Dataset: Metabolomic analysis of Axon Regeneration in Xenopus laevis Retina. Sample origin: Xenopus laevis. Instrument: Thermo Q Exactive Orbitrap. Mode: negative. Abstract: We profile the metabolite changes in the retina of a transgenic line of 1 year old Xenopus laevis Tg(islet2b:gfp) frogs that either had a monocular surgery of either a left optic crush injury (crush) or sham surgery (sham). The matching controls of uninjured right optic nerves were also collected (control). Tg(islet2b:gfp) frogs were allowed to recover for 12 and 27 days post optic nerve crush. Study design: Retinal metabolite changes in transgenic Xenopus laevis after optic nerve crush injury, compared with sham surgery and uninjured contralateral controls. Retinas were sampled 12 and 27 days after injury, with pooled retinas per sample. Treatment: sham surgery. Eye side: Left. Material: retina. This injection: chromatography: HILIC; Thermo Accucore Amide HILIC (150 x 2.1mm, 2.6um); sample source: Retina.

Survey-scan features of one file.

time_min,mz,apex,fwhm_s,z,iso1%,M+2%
0.87,315.8044,4.3e3,6,-,-,-
0.87,118.9297,4.0e3,5,-,-,-
0.87,204.7910,3.8e3,9,-,-,-
0.87,211.8305,3.8e3,10,-,-,-
0.87,231.0706,3.5e3,6,-,-,-
0.87,243.7551,2.9e3,6,-,-,-
0.87,121.9120,2.5e3,9,-,-,-
0.87,400.9095,2.4e3,6,-,-,-
0.87,135.9119,2.4e3,7,-,-,-
0.87,165.8431,2.2e3,8,-,-,-
0.87,165.9021,2.2e3,10,-,-,-
0.87,298.7406,2.1e3,21,-,-,-
0.90,180.8991,3.3e4,8,-,-,-
0.90,93.0067,1.2e4,6,-,-,-
0.90,102.9556,9.2e3,8,-,-,-
0.90,318.7982,3.0e3,8,-,-,-
0.94,180.8989,4.6e4,4,-,-,-
0.94,187.0413,3.5e4,5,1,8,-
0.94,128.9585,2.6e4,6,-,-,-
0.94,182.8960,1.4e4,4,-,-,-
0.94,174.8642,1.3e4,8,-,-,-
0.94,311.1689,1.2e4,8,-,-,-
0.94,129.9747,7.9e3,4,-,-,-
0.94,192.9283,6.2e3,3,-,-,-
0.94,182.9962,5.4e3,6,-,-,-
0.94,297.1531,5.0e3,9,-,-,-
0.94,170.9435,5.0e3,8,-,-,-
0.94,215.0728,3.8e3,9,-,-,-
0.94,122.9746,3.2e3,9,-,-,-
0.94,150.0022,3.0e3,9,-,-,-
0.95,339.2001,6.4e3,10,-,-,-
0.95,326.1879,3.3e3,5,-,-,-
0.95,260.9320,2.3e3,5,-,-,-
1.01,82.9706,4.8e4,5,-,-,-
1.01,162.8337,2.8e3,24,-,-,-
1.02,68.9944,3.8e4,7,-,-,-
1.02,135.9699,2.2e4,7,-,-,-
1.02,188.9857,8.5e3,8,-,-,-
1.02,183.8475,6.3e3,4,-,-,-
1.02,316.7390,4.0e3,5,-,-,-
1.02,167.8356,3.9e3,5,-,-,-
1.04,226.8012,2.3e4,16,-,-,-
1.06,126.8800,4.5e4,6,-,-,-
1.06,128.9585,4.1e4,6,-,-,-
1.06,187.0413,3.0e4,5,-,-,-
1.06,128.8770,2.4e4,8,-,-,-
1.06,126.9039,1.7e4,8,-,-,-
1.06,159.8685,1.6e4,5,-,-,-
1.06,336.8591,1.3e4,6,-,-,-
1.06,215.8681,1.1e4,8,-,-,-
1.06,334.0880,8.4e3,9,-,-,-
1.06,185.8448,8.2e3,7,-,-,-
1.06,335.8621,8.0e3,6,-,-,-
1.06,170.9435,7.7e3,7,-,-,-
1.06,163.8461,7.4e3,7,-,-,-
1.06,224.9708,6.7e3,8,-,-,-
1.06,157.8622,6.6e3,5,-,-,-
1.06,124.0063,6.2e3,6,-,-,-
1.06,145.9408,5.7e3,8,-,-,-
1.06,325.8333,5.6e3,7,-,-,-
1.06,326.9035,5.3e3,6,-,-,-
1.06,208.9854,5.1e3,6,-,-,-
1.06,327.2543,4.7e3,6,-,-,-
1.06,238.9316,4.7e3,8,-,-,-
1.06,116.9274,4.5e3,6,-,-,-
1.06,118.9297,4.2e3,8,-,-,-
1.06,210.8837,4.0e3,8,-,-,-
1.06,178.9036,3.9e3,14,-,-,-
1.06,247.8902,3.8e3,21,-,-,-
1.06,117.0182,3.8e3,7,-,-,-
1.06,327.2332,3.2e3,7,-,-,-
1.06,298.7408,3.1e3,5,-,-,-
1.06,127.8690,3.1e3,6,-,-,-
1.06,520.9102,2.6e3,7,-,-,-
1.06,119.9459,2.6e3,7,-,-,-
1.06,154.9228,2.3e3,7,-,-,-
1.09,189.8575,4.4e4,10,-,-,-
1.09,157.8716,4.2e4,7,-,-,-
1.09,138.8591,4.1e4,8,-,-,-
1.09,137.0081,3.7e4,7,-,-,-
1.09,248.9605,3.5e4,8,-,-,-
1.09,218.0932,3.4e4,9,-,-,-
1.09,189.9310,3.3e4,6,-,-,-
1.09,146.9377,3.0e4,7,-,-,-
1.09,231.9315,2.7e4,8,-,-,-
1.09,332.0909,2.6e4,8,-,-,-
1.09,157.8703,2.5e4,6,-,-,-
1.09,186.0014,2.5e4,5,-,-,-
1.09,107.9926,2.4e4,4,-,-,-
1.09,257.8193,2.2e4,6,-,-,-
1.09,139.0010,2.1e4,7,-,-,-
1.09,235.9260,2.1e4,7,-,-,-
1.09,255.8222,2.1e4,6,-,-,-
1.09,258.9160,2.1e4,8,-,-,-
1.09,226.9782,1.5e4,9,-,-,-
1.09,342.1196,1.4e4,8,1,16,-
1.09,169.8732,1.4e4,8,-,-,-
1.09,223.7984,1.3e4,7,-,-,-
1.09,168.8747,1.3e4,5,-,-,-
1.09,196.9465,1.2e4,6,-,-,-
1.09,162.8347,1.1e4,7,-,-,-
1.09,159.8443,1.1e4,7,-,-,-
1.09,209.0676,1.0e4,9,-,-,-
1.09,225.7955,1.0e4,6,-,-,-
1.09,228.7985,1.0e4,8,-,-,-
1.09,180.8779,9.3e3,6,-,-,-
1.09,203.8439,9.1e3,7,-,-,-
1.09,326.8301,8.7e3,8,-,-,-
1.09,161.8490,8.5e3,7,-,-,-
1.09,159.9935,8.4e3,9,-,-,-
1.09,488.0750,8.1e3,9,-,-,-
1.09,80.9732,8.0e3,8,-,-,-
1.09,257.9191,8.0e3,7,-,-,-
1.09,259.8164,7.6e3,7,-,-,-
1.09,384.9357,7.5e3,9,-,-,-
1.09,220.8140,7.4e3,7,-,-,-
1.09,218.8169,7.3e3,6,-,-,-
1.09,225.8971,7.0e3,7,-,-,-
1.09,211.8305,6.5e3,6,-,-,-
1.09,490.0718,6.1e3,8,-,-,-
1.09,245.9473,6.0e3,9,-,-,-
1.09,181.8992,5.9e3,6,-,-,-
1.09,152.9246,5.8e3,7,-,-,-
1.09,104.9527,5.7e3,5,-,-,-
1.09,206.7890,5.3e3,14,-,-,-
1.09,214.1346,5.2e3,8,-,-,-
1.09,305.9634,5.1e3,7,-,-,-
1.09,256.0495,5.0e3,7,-,-,-
1.09,108.9345,4.7e3,7,-,-,-
1.09,238.8581,4.7e3,8,-,-,-
1.09,144.8939,4.5e3,9,-,-,-
1.09,144.8927,4.2e3,9,-,-,-
1.09,150.0023,4.1e3,9,-,-,-
1.09,125.8719,4.0e3,6,-,-,-
1.09,179.8412,3.9e3,5,-,-,-
1.09,194.9237,3.9e3,8,-,-,-
1.09,130.8741,3.9e3,19,-,-,-
1.09,141.8671,3.6e3,7,-,-,-
1.09,159.8779,3.5e3,10,-,-,-
1.09,168.8354,3.4e3,8,-,-,-
1.09,208.7861,3.4e3,14,-,-,-
1.09,452.9232,3.2e3,7,-,-,-
1.09,127.9471,3.2e3,8,-,-,-
1.09,172.9097,3.2e3,17,-,-,-
1.09,287.7467,3.0e3,10,-,-,-
1.09,324.6999,2.9e3,17,-,-,-
1.09,236.0959,2.9e3,7,-,-,-
1.09,247.8098,2.9e3,16,-,-,-
1.09,400.9096,2.9e3,6,-,-,-
1.09,152.0014,2.9e3,6,-,-,-
1.09,316.8746,2.8e3,22,-,-,-
1.09,222.0800,2.7e3,13,-,-,-
1.09,265.8511,2.6e3,7,-,-,-
1.09,174.9554,2.6e3,6,-,-,-
1.09,87.7162,2.4e3,9,-,-,-
1.09,172.8295,2.4e3,12,-,-,-
1.09,306.9193,2.3e3,7,-,-,-
1.09,434.2374,2.2e3,7,-,-,-
1.11,316.9480,1.7e4,9,-,-,-
1.18,241.8987,1.4e4,4,-,-,-
1.21,157.8715,4.2e4,4,-,-,-
1.21,257.8192,4.2e4,3,-,-,-
1.21,218.0932,3.9e4,5,-,-,-
1.21,128.9585,3.9e4,3,-,-,-
1.21,68.9944,3.6e4,5,-,-,-
1.21,138.8591,3.5e4,5,-,-,-
1.21,248.9604,3.4e4,3,-,-,-
1.21,421.2270,3.1e4,4,1,25,-
1.21,210.0613,2.7e4,5,-,-,-
1.21,82.9529,2.5e4,5,-,-,-
1.21,110.9746,2.3e4,3,-,-,-
1.21,258.9160,1.9e4,4,-,-,-
1.21,231.9315,1.9e4,4,-,-,-
1.21,332.0909,1.8e4,3,1,23,-
1.21,146.9376,1.8e4,3,-,-,-
1.21,235.9259,1.8e4,3,-,-,-
1.21,129.9746,1.8e4,6,-,-,-
1.21,178.8797,1.8e4,3,-,-,-
1.21,200.8049,1.8e4,16,-,-,-
1.21,135.9700,1.7e4,5,-,-,-
1.21,126.8799,1.6e4,4,-,-,-
1.21,159.8685,1.6e4,3,-,-,-
1.21,182.8960,1.5e4,4,-,-,-
1.21,159.8443,1.3e4,3,-,-,-
1.21,232.7635,1.3e4,6,-,-,-
1.21,316.9480,1.2e4,4,-,-,-
1.21,142.8957,1.2e4,5,-,-,-
1.21,179.9021,1.2e4,4,-,-,-
1.21,128.8770,1.2e4,5,-,-,-
1.21,174.8641,1.1e4,5,-,-,-
1.21,126.9039,1.1e4,4,-,-,-
1.21,169.8732,1.1e4,4,-,-,-
1.21,248.8870,1.0e4,4,-,-,-
1.21,115.0025,1.0e4,5,-,-,-
1.21,196.9465,1.0e4,4,-,-,-
1.21,203.8439,1.0e4,4,-,-,-
1.21,488.0747,9.8e3,4,-,-,-
1.21,265.1480,9.6e3,4,-,-,-
1.21,325.1845,9.2e3,4,1,14,-
1.21,384.9356,9.0e3,5,-,-,-
